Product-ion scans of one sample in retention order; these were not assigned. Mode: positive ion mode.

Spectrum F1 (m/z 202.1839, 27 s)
176.9836 : 1000
174.9887 : 417
158.9734 : 331
194.9939 : 268
102.0951 : 250
184.9728 : 166
156.9774 : 153
140.9642 : 118
202.1832 : 116
138.9673 : 79
150.9568 : 62
177.9810 : 50
85.0683 : 48
166.9608 : 48
192.9995 : 46
146.9630 : 45
200.0021 : 41
196.9972 : 40
81.0761 : 38
123.1207 : 38
128.9541 : 37
122.9729 : 37

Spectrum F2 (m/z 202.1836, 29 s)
176.9845 : 1000
174.9884 : 386
194.9952 : 327
158.9745 : 297
102.0953 : 217
156.9783 : 190
140.9637 : 185
184.9726 : 140
177.9829 : 101
84.0856 : 94
202.1849 : 68
138.9685 : 64
195.9971 : 54
85.0687 : 51
196.9941 : 42
185.9717 : 39
175.9887 : 38
81.0735 : 38
135.9495 : 38
150.9592 : 38
122.9526 : 37
146.9659 : 37
97.0092 : 35
120.9611 : 35
173.0110 : 34

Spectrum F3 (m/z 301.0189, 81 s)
186.0936 : 1000
221.0631 : 503
185.0857 : 312
108.0721 : 173
223.0611 : 162
248.9442 : 111
230.9344 : 98
204.0347 : 97
187.0955 : 93
263.9106 : 75
266.9564 : 74
107.0660 : 67
212.9233 : 65
219.0463 : 55
261.9119 : 43
220.0559 : 40
206.0315 : 29
281.9199 : 28
249.9418 : 26
159.0831 : 22
269.9259 : 21

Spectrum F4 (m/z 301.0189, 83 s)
186.0935 : 1000
221.0627 : 631
185.0858 : 359
108.0732 : 207
204.0377 : 148
187.0955 : 145
248.9451 : 144
230.9329 : 117
263.9094 : 115
266.9531 : 113
223.0592 : 107
212.9249 : 85
107.0639 : 75
219.0450 : 74
222.0664 : 71
169.0686 : 48
281.9182 : 42
260.9198 : 40
84.9646 : 38
220.0501 : 36
261.9151 : 34
159.0836 : 31
249.9445 : 31
194.9132 : 27
269.9243 : 27
206.0282 : 25
109.0757 : 25

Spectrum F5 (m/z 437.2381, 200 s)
437.2382 : 1000
378.8706 : 283
246.0315 : 195
368.8893 : 134
350.8775 : 82
396.8814 : 80
228.0176 : 61
379.8706 : 58
292.9026 : 49
344.8485 : 47
174.0504 : 45
176.0270 : 40

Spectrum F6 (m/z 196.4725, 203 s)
174.9890 : 1000
156.9785 : 306
107.0530 : 215
138.9692 : 207
135.0479 : 152
176.9831 : 137
120.9569 : 90
192.9874 : 85
158.9760 : 74
125.0029 : 59
97.0108 : 45

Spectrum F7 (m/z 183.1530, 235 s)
72.0858 : 1000
174.9882 : 254
176.9839 : 135
97.9721 : 102
156.9776 : 97
158.9721 : 81
116.9751 : 61
113.9676 : 56
140.9629 : 55
142.9895 : 50
150.9595 : 50
124.9788 : 43
73.0859 : 41
170.9688 : 40
159.9723 : 36
138.9658 : 35
131.9781 : 35

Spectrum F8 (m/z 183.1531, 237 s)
72.0860 : 1000
176.9839 : 186
174.9877 : 179
158.9738 : 109
113.9674 : 70
133.9866 : 63
97.9727 : 61
73.0886 : 50
156.9764 : 50
142.9903 : 47
131.9800 : 38
140.9604 : 33
136.9570 : 32

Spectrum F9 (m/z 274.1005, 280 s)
234.9549 : 1000
252.9666 : 397
216.9441 : 216
198.9343 : 135
167.0011 : 56
84.9644 : 34

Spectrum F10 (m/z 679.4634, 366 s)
679.4628 : 1000

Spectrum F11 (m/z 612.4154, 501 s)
612.4153 : 1000
184.8953 : 42
87.0499 : 41

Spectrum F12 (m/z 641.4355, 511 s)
641.4365 : 1000
117.0960 : 47

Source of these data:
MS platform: impact
Run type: blank
Method: LC-MS C18 positive ESI, maXis Impact
